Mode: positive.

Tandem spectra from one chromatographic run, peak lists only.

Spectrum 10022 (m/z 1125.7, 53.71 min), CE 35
864.5	3
882.4	1
883.6	1
899.9	1
900.6	1
912.6	1
994.6	1
995.7	7
996.6	7
1038.6	3
1039.7	4
1062.5	1
1066.6	100
1067.6	92
1068.6	1
1096.6	3
1097.6	4
1106.6	23
1107.6	24

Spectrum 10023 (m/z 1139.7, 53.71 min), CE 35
1010.5	5
1053.6	3
1081.6	100
1082.6	1
1111.7	2
1121.6	38

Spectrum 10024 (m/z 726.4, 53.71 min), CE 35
211.1	18
321.4	13
333.6	12
350.2	12
371.1	14
419.3	19
447.2	14
451.3	12
463.2	17
465.2	11
468.4	19
485.5	14
519.0	15
575.4	16
596.2	20
613.5	100
614.4	35
625.7	11
627.6	20
654.4	15
655.4	17
669.6	16
680.2	18
689.2	35
694.7	11
695.8	26
707.5	15
708.6	70

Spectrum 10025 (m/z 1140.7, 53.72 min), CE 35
914.5	2
1010.5	4
1011.7	3
1053.6	3
1054.6	2
1077.7	1
1081.6	98
1082.6	100
1111.6	3
1112.7	3
1121.7	36
1122.6	38

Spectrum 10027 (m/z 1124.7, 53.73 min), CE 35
863.5	3
864.6	2
898.5	1
899.5	1
948.5	1
949.8	1
994.6	8
995.6	8
1037.7	4
1038.7	4
1061.8	2
1062.8	2
1065.6	97
1066.6	100
1067.6	2
1095.7	4
1096.6	4
1105.6	22
1106.6	24

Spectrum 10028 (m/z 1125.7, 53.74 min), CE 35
864.5	2
865.5	2
899.5	1
949.6	1
994.8	2
995.6	6
996.6	5
1038.7	3
1039.7	2
1062.7	2
1066.6	100
1067.6	64
1096.6	4
1097.6	2
1106.6	23
1107.6	17

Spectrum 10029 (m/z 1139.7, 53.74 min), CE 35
914.6	1
1010.5	4
1053.6	3
1081.5	100
1082.5	1
1111.6	4
1121.6	38

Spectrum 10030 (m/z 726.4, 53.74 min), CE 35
295.1	15
315.2	19
317.6	11
403.1	25
422.2	9
464.5	16
467.5	9
469.2	19
483.3	19
483.9	9
498.4	13
499.4	16
507.4	8
526.3	13
564.5	12
573.3	24
575.6	10
596.3	13
597.3	10
612.6	27
613.4	100
614.9	30
627.0	18
628.5	10
654.6	24
707.5	40
708.3	23
709.5	10

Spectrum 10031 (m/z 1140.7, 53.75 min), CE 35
915.6	1
1010.5	5
1011.5	3
1053.6	2
1054.7	3
1081.6	83
1082.6	100
1111.6	2
1112.7	3
1121.6	31
1122.6	41

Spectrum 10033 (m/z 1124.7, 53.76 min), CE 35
863.4	1
864.6	2
898.5	2
899.6	1
994.6	4
995.5	6
1037.6	2
1038.6	4
1061.7	1
1062.7	2
1065.7	57
1066.6	100
1067.6	2
1095.5	2
1096.7	4
1105.7	15
1106.6	26

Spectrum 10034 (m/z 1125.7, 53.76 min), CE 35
864.6	2
865.6	1
900.6	1
949.6	1
950.7	1
995.7	5
996.6	6
1038.6	2
1039.6	3
1062.6	1
1063.7	2
1066.6	68
1067.6	100
1096.7	2
1097.8	3
1106.6	13
1107.6	26

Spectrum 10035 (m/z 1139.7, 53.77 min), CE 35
879.4	1
914.5	2
1010.6	4
1053.6	3
1081.6	100
1082.6	2
1111.6	2
1121.6	41

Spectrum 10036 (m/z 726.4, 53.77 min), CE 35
246.3	8
274.2	9
340.2	21
367.7	46
382.3	14
387.3	8
413.2	11
425.8	10
462.7	28
469.5	7
514.4	7
523.1	9
574.5	7
583.0	12
595.6	38
596.6	19
611.4	21
612.2	9
613.5	80
614.7	19
637.1	20
681.5	9
686.5	40
699.6	9
705.4	14
706.9	18
708.4	100
709.8	16

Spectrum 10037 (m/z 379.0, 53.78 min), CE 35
310.0	28
311.0	100

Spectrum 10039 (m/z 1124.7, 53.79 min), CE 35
863.4	2
864.6	2
898.4	1
899.6	2
948.5	1
994.6	5
995.6	7
1037.6	2
1038.7	5
1062.7	1
1065.7	64
1066.7	100
1095.8	3
1096.7	4
1105.7	15
1106.6	24

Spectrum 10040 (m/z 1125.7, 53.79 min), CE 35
768.7	1
864.5	2
865.6	2
899.6	2
900.6	1
949.4	1
950.7	1
995.7	9
996.7	7
1038.7	4
1039.7	4
1063.7	2
1065.9	11
1066.6	100
1067.7	97
1068.6	1
1096.6	4
1097.7	3
1106.7	26
1107.6	28

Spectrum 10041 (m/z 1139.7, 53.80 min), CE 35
879.6	1
914.5	1
1010.5	4
1053.6	3
1081.6	100
1111.6	3
1121.6	38

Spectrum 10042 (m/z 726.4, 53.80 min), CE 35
257.2	19
318.3	43
352.4	11
371.4	16
431.1	14
452.1	36
454.5	21
469.3	23
470.7	45
485.8	34
495.5	11
497.5	9
515.4	6
516.3	33
588.5	45
596.7	26
612.8	19
613.4	100
614.6	66
627.2	40
634.6	15
641.3	88
655.5	23
677.7	7
679.6	58
681.7	17
707.5	55
709.4	11

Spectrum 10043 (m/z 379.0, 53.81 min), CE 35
310.0	34
311.0	100

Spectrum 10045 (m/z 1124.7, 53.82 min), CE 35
863.6	2
864.5	2
898.6	2
899.7	1
948.6	1
994.6	6
995.6	7
1037.7	3
1038.6	3
1061.7	2
1062.8	1
1065.7	100
1066.7	83
1095.6	3
1096.7	4
1105.7	24
1106.7	21

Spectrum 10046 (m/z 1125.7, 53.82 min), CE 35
864.5	2
865.4	1
899.6	2
900.6	1
950.6	1
994.7	1
995.6	6
996.6	6
1038.8	3
1039.7	3
1062.6	1
1063.8	1
1066.6	100
1067.6	84
1096.6	4
1097.7	3
1106.6	22
1107.7	21

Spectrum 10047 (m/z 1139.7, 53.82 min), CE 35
879.5	1
914.5	2
1010.7	3
1053.6	3
1081.6	100
1082.7	2
1111.7	3
1121.6	40

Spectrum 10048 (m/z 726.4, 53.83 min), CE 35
337.3	52
357.3	9
425.2	13
451.3	11
488.3	8
516.2	8
523.7	16
524.5	7
562.6	15
573.4	12
575.5	8
595.1	16
595.9	18
610.7	11
613.2	76
614.4	15
615.0	11
622.6	28
626.3	8
636.3	8
640.3	24
658.5	12
666.7	13
676.0	20
681.3	7
707.7	100
708.4	13
709.1	7

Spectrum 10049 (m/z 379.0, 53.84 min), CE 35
310.0	32
311.0	100

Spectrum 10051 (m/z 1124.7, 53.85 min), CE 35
863.5	2
864.5	2
898.6	2
899.6	2
948.6	1
949.6	1
994.5	5
995.6	7
1037.7	4
1038.6	4
1061.8	1
1062.7	1
1065.6	82
1066.6	100
1067.6	2
1095.6	3
1096.6	4
1105.7	20
1106.7	25

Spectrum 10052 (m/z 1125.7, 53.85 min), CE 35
864.5	2
865.4	1
899.6	1
995.6	9
996.6	4
1038.6	4
1039.7	3
1062.6	1
1063.8	1
1066.1	17
1066.7	100
1067.6	75
1096.6	3
1097.7	3
1106.6	24
1107.7	21

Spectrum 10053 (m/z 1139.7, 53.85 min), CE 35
914.6	2
1010.7	4
1053.6	3
1077.7	1
1081.6	100
1082.7	1
1111.6	3
1121.6	41

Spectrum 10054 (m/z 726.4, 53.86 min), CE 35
256.2	27
311.2	11
317.1	6
334.4	14
341.4	10
362.2	6
371.4	13
415.0	19
419.0	12
463.5	12
467.4	6
469.4	12
471.7	11
484.5	17
531.5	9
578.2	6
596.3	27
613.4	100
614.3	36
627.4	6
637.2	7
655.3	24
668.5	12
694.3	14
697.8	11
706.9	14
707.6	17
708.6	50

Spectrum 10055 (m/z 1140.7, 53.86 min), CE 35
880.7	1
914.5	1
915.6	1
1010.5	4
1011.6	3
1053.7	2
1054.7	3
1081.6	86
1082.7	100
1111.7	2
1112.8	2
1121.7	35
1122.6	42

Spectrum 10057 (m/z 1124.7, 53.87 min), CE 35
863.6	2
864.7	2
898.5	1
899.5	2
949.6	1
967.7	1
994.6	7
995.7	7
1037.7	3
1038.7	4
1061.7	1
1062.8	1
1065.7	89
1066.6	100
1067.5	2
1095.6	3
1096.7	3
1105.7	20
1106.7	27

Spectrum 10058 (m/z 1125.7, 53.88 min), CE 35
864.5	2
865.5	1
899.6	2
900.7	2
949.5	1
950.8	1
994.8	1
995.6	7
996.5	7
1038.6	3
1039.7	3
1063.7	1
1066.6	89
1067.6	100
1068.7	1
1096.7	4
1097.6	4
1106.6	21
1107.7	26

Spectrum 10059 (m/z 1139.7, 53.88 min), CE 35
914.6	1
1010.6	4
1053.6	3
1081.6	100
1082.6	2
1111.7	2
1121.6	39

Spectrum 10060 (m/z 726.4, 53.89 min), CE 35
296.4	9
366.3	6
367.3	11
368.3	6
371.2	12
429.6	11
433.4	9
471.4	9
484.3	10
502.4	15
514.4	6
524.5	10
539.5	16
543.5	18
557.2	10
596.4	14
597.3	12
613.4	100
624.0	7
627.3	14
658.9	14
676.5	7
681.5	9
690.5	15
697.7	6
699.6	8
707.9	35
708.5	10

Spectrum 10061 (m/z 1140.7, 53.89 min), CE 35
880.5	1
1010.5	3
1011.5	4
1053.5	2
1054.8	2
1081.6	79
1082.6	100
1083.6	1
1111.7	2
1112.6	3
1121.6	29
1122.6	39

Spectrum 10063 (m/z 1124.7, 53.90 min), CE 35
863.5	2
864.5	2
898.6	2
948.7	1
994.7	6
995.7	7
1037.7	4
1038.8	4
1061.7	2
1062.8	1
1065.7	100
1066.6	90
1067.5	1
1095.7	3
1096.7	3
1105.7	24
1106.7	24

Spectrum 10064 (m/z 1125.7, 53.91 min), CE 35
864.5	2
865.6	2
899.5	2
900.6	2
949.8	1
995.1	2
995.8	6
996.7	7
1038.8	3
1039.7	4
1063.7	2
1065.9	8
1066.8	83
1067.7	100
1068.5	1
1096.8	2
1097.8	3
1106.6	17
1107.7	31

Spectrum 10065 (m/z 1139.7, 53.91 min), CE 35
914.6	1
1010.6	3
1053.6	4
1077.7	1
1081.6	100
1082.6	1
1111.7	2
1121.6	42

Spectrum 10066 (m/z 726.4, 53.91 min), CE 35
314.5	6
358.3	14
424.4	10
443.7	12
529.7	7
532.7	8
544.7	8
554.4	9
573.7	10
575.6	5
591.6	9
596.5	40
597.6	12
605.6	12
609.6	19
613.3	64
614.4	46
626.6	13
629.3	5
631.6	15
635.5	6
637.4	8
659.2	13
679.1	8
680.4	16
689.8	7
707.9	100
710.5	9

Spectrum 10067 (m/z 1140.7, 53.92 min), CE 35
879.5	1
914.5	2
915.5	1
1010.5	4
1011.7	3
1053.7	2
1054.7	3
1081.6	100
1082.6	90
1083.5	2
1111.6	4
1112.6	3
1121.7	40
1122.6	37

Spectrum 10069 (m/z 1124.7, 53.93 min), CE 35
863.5	2
864.6	2
898.6	2
899.6	1
948.5	2
994.6	8
995.6	7
1037.7	4
1038.8	5
1062.7	1
1065.6	92
1066.6	100
1067.6	2
1095.7	4
1096.7	3
1105.6	22
1106.6	25

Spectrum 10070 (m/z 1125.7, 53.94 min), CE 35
864.5	2
865.5	2
899.5	2
900.7	1
949.9	1
994.7	1
995.6	5
996.6	7
1038.6	3
1039.7	5
1062.7	2
1063.7	2
1066.6	85
1067.6	100
1068.5	1
1096.6	2
1097.7	4
1106.6	17
1107.7	30

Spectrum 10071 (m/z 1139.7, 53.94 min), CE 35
879.5	1
1010.5	4
1053.6	2
1081.6	100
1082.6	1
1111.6	3
1121.6	39

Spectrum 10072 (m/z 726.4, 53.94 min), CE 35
301.0	20
339.2	28
341.2	14
353.3	16
357.4	12
368.6	16
399.6	25
411.0	21
431.2	36
448.4	22
485.7	25
509.4	11
515.7	16
539.6	41
557.4	38
575.6	21
593.2	28
596.5	57
609.3	18
613.6	100
631.8	19
643.8	11
695.5	21
698.6	29
699.5	22
707.6	91
708.7	72
711.5	15

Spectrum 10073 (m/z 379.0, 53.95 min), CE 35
310.2	42
311.0	100

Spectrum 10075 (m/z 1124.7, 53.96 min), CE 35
863.5	3
864.6	2
898.5	2
899.5	2
994.6	7
995.7	7
1037.7	2
1038.6	4
1061.8	1
1062.7	2
1065.7	100
1066.6	93
1095.7	2
1096.8	4
1105.7	18
1106.7	25

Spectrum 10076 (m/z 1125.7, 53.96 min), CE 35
864.5	2
865.5	2
899.7	2
900.6	1
995.7	5
996.7	6
1038.6	3
1039.7	4
1062.7	1
1063.8	2
1066.6	79
1067.6	100
1068.4	1
1096.8	3
1097.8	4
1106.7	18
1107.8	26

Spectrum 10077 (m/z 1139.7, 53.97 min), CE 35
914.5	1
1010.5	4
1053.6	3
1081.6	100
1082.7	2
1111.7	3
1121.6	41

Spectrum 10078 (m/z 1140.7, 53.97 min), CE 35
879.5	1
914.6	1
1010.6	4
1011.6	2
1053.6	3
1054.7	2
1081.7	100
1082.6	77
1111.6	2
1112.7	2
1121.6	37
1122.7	31

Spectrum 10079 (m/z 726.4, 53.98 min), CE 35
217.2	7
233.2	11
257.5	15
258.1	15
301.2	10
353.3	27
375.2	20
424.6	19
479.5	22
582.0	9
585.3	13
593.4	16
594.5	17
608.1	10
613.5	100
614.3	45
626.3	22
627.6	10
637.6	20
640.6	20
655.0	20
666.6	13
669.5	18
676.4	12
679.7	11
697.6	12
708.0	36
709.0	43

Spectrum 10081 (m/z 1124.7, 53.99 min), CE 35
863.5	3
864.5	2
898.5	2
899.7	1
948.5	2
994.6	7
995.7	7
1037.6	3
1038.6	5
1061.7	2
1065.7	100
1066.6	92
1067.6	1
1095.7	3
1096.7	3
1105.7	21
1106.7	23

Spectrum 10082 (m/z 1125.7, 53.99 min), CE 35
864.5	2
865.5	1
899.6	1
900.6	1
949.6	1
950.7	1
994.8	1
995.7	7
996.7	6
1038.7	3
1039.8	3
1062.7	2
1063.7	1
1066.0	10
1066.7	100
1067.6	73
1068.5	1
1096.6	4
1097.7	3
1106.7	24
1107.7	18
